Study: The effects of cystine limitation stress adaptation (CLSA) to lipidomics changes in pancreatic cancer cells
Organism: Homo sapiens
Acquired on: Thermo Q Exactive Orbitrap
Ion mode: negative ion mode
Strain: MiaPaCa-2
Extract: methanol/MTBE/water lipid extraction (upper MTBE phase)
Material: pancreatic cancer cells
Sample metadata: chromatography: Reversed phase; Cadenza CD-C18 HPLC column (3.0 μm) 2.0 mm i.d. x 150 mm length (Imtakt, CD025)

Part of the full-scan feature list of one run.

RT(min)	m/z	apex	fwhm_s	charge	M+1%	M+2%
31.88	459.1878	5.7e4	24	-	-	-
31.92	479.2140	2.2e5	41	1	27	-
31.92	648.8576	6.3e4	17	-	-	-
31.92	407.1564	6.0e4	25	-	-	-
31.96	469.9139	2.7e5	89	-	-	-
31.96	537.9017	2.2e5	60	-	-	-
31.96	605.8904	1.8e5	43	-	-	-
31.96	537.2554	1.5e5	38	1	37	-
31.96	521.2608	1.3e5	35	-	-	-
31.96	431.1931	1.1e5	48	-	-	-
31.96	223.9787	9.7e4	225	-	-	-
31.96	433.1721	9.7e4	27	-	-	-
31.96	435.2243	7.9e4	11	-	-	-
31.96	494.9704	7.4e4	27	-	-	-
31.96	549.2550	7.2e4	14	-	-	-
31.96	465.2347	6.8e4	36	-	-	-
31.96	662.8332	6.5e4	16	-	-	-
31.96	577.2879	6.3e4	19	-	-	-
31.96	371.1718	5.8e4	31	-	-	-
31.99	698.8767	3.4e5	57	-	-	-
31.99	401.9261	3.0e5	114	-	-	-
31.99	714.8484	1.9e5	61	-	-	-
31.99	475.2191	1.2e5	37	-	-	-
31.99	850.8273	1.0e5	37	-	-	-
31.99	509.2243	9.1e4	41	-	-	-
31.99	420.1964	7.7e4	29	-	-	-
31.99	291.1451	7.3e4	30	-	-	-
31.99	643.8880	7.3e4	28	-	-	-
31.99	580.8683	6.9e4	54	-	-	-
32.03	782.8388	1.5e5	35	-	-	-
32.03	349.1509	1.1e5	51	-	-	-
32.03	505.2657	9.8e4	30	-	-	-
32.03	401.1823	9.0e4	28	-	-	-
32.03	459.2242	8.8e4	31	-	-	-
32.03	503.2502	8.0e4	22	-	-	-
32.03	464.2225	7.9e4	30	-	-	-
32.03	160.9747	7.3e4	15	-	-	-
32.03	505.2294	6.8e4	50	-	-	-
32.08	159.9765	2.9e5	48	-	-	-
32.08	562.9004	2.6e5	65	-	-	-
32.08	578.8714	2.3e5	85	-	-	-
32.08	834.8506	1.9e5	37	-	-	-
32.08	589.9021	1.7e5	50	-	-	-
32.08	156.9818	1.3e5	20	-	-	-
32.08	315.1088	1.1e5	22	-	-	-
32.08	373.1509	1.1e5	42	-	-	-
32.08	519.2449	1.1e5	29	-	-	-
32.08	522.9145	9.8e4	22	-	-	-
32.08	809.8535	9.0e4	24	-	-	-
32.08	824.8188	8.4e4	22	1	76	-
32.08	767.3666	7.8e4	28	-	-	-
32.08	631.3885	7.3e4	37	-	-	-
32.08	269.1031	7.2e4	37	-	-	-
32.08	385.1508	6.8e4	34	-	-	-
32.08	575.8651	6.7e4	29	-	-	-
32.12	510.8821	2.6e5	78	-	-	-
32.12	437.2036	1.0e5	14	-	-	-
32.12	535.2394	8.9e4	18	-	-	-
32.12	236.9305	8.0e4	20	-	-	-
32.15	622.8945	1.4e5	17	-	-	-
32.15	657.8906	1.3e5	41	-	-	-
32.15	553.2498	1.1e5	25	-	-	-
32.15	299.1503	8.3e4	17	-	-	-
32.15	699.3762	7.5e4	22	-	-	-
32.15	387.1151	7.4e4	17	-	-	-
32.18	724.8763	6.9e5	40	-	-	-
32.18	792.8651	4.6e5	40	1	17	-
32.18	860.8541	3.1e5	31	-	-	-
32.18	740.8492	2.6e5	46	-	-	-
32.18	646.8604	2.1e5	67	-	-	-
32.18	928.8404	2.1e5	29	-	-	-
32.18	741.8651	1.5e5	17	-	-	-
32.18	902.8398	1.2e5	35	-	-	-
32.18	690.8831	1.2e5	31	-	-	-
32.18	664.8756	1.2e5	15	2	64	-
32.18	609.8948	1.2e5	15	-	-	-
32.18	318.9527	1.2e5	32	-	-	-
32.18	996.8292	1.1e5	24	-	-	-
32.18	621.8644	9.0e4	41	-	-	-
32.18	685.8704	8.1e4	24	-	-	-
32.18	719.8643	7.9e4	37	-	-	-
32.18	733.3695	7.8e4	22	-	-	-
32.18	918.8144	7.7e4	17	-	-	-
32.18	706.8609	7.5e4	20	-	-	-
32.18	166.0518	7.4e4	54	-	-	-
32.18	553.8759	7.0e4	52	-	-	-
32.18	801.3589	6.6e4	21	-	-	-
32.22	630.8884	3.7e5	62	-	-	-
32.22	672.8604	3.4e5	47	-	-	-
32.22	944.8197	1.2e5	20	-	-	-
32.22	711.8769	7.2e4	22	-	-	-
32.22	590.9035	6.8e4	40	-	-	-
32.22	334.9200	5.7e4	16	-	-	-
32.25	604.8725	4.7e5	46	-	-	-
32.25	303.9138	1.1e5	24	-	-	-
32.25	196.9477	1.1e5	19	-	-	-
32.25	688.8413	7.6e4	18	-	-	-
32.25	575.8994	7.2e4	12	-	-	-
32.25	847.8560	7.1e4	15	-	-	-
32.25	986.8032	6.6e4	18	-	-	-
32.25	658.8924	5.8e4	22	-	-	-
32.29	400.9099	6.6e5	51	1	10	-
32.29	332.9223	6.0e5	55	-	-	-
32.29	468.8973	5.9e5	54	1	8	6
32.29	264.9344	5.3e5	35	-	-	-
32.29	317.9517	2.7e5	55	-	-	-
32.29	494.9115	2.1e5	61	-	-	-
32.29	876.8286	1.7e5	33	-	-	-
32.29	673.8799	1.5e5	10	-	-	-
32.29	1012.8056	1.2e5	22	-	-	-
32.29	725.8796	1.1e5	15	-	-	-
32.29	405.0173	1.0e5	15	-	-	-
32.29	250.9650	9.0e4	26	-	-	-
32.29	507.8762	8.4e4	18	-	-	-
32.29	617.8816	7.5e4	15	-	-	-
32.29	417.0007	7.3e4	16	-	-	-
32.29	639.3772	7.2e4	22	-	-	-
32.29	787.8532	7.1e4	24	-	-	-
32.29	1080.7939	5.9e4	12	-	-	-
32.32	808.8388	2.6e5	37	-	-	-
32.32	766.8648	2.2e5	42	-	-	-
32.32	970.8297	1.2e5	14	-	-	-
32.32	596.8873	1.0e5	14	-	-	-
32.32	796.3470	7.7e4	10	-	-	-
32.32	371.0152	6.6e4	23	-	-	-
32.36	758.8726	9.3e4	21	-	-	-
32.36	241.0334	8.8e4	10	-	-	-
32.36	233.9309	7.6e4	29	-	-	-
32.36	800.8540	6.6e4	23	-	-	-
32.36	417.8997	6.6e4	24	-	-	-
32.36	281.0257	6.3e4	24	-	-	-
32.39	500.7844	2.1e5	16	-	-	-
32.39	299.9194	1.9e5	18	-	-	-
32.39	539.7872	1.8e5	22	-	-	-
32.39	439.8891	9.9e4	19	-	-	-
32.39	189.9323	9.9e4	17	-	-	-
32.39	367.9071	9.6e4	23	-	-	-
32.39	212.9998	9.5e4	17	-	-	-
32.39	227.0543	7.6e4	11	-	-	-
32.39	232.9318	7.3e4	19	-	-	-
32.39	317.9659	6.0e4	35	-	-	-
32.42	536.8842	4.8e5	60	-	-	-
32.42	190.9291	8.6e4	19	-	-	-
32.42	651.8749	8.4e4	37	-	-	-
32.42	756.8311	8.4e4	11	-	-	-
32.42	426.9242	7.9e4	38	-	-	-
32.42	416.8837	7.5e4	16	-	-	-
32.45	732.8645	8.9e4	25	-	-	-
32.45	365.1822	6.2e4	11	-	-	-
32.45	798.8168	5.7e4	15	-	-	-
32.48	498.9159	9.2e4	33	-	-	-
32.48	160.9769	8.8e4	17	-	-	-
32.48	620.8489	8.7e4	24	-	-	-
32.48	677.8835	6.0e4	26	-	-	-
32.51	187.9426	6.6e4	19	-	-	-
32.54	144.9244	3.6e5	57	-	-	-
32.54	348.8598	1.1e5	14	-	-	-
32.68	566.9042	8.7e4	28	-	-	-
32.84	371.9014	2.2e5	9	-	-	-
32.84	299.9195	1.7e5	9	-	-	-
32.84	303.9138	1.4e5	14	-	-	-
32.84	507.8764	1.1e5	19	-	-	-
32.87	472.9170	6.6e4	33	-	-	-
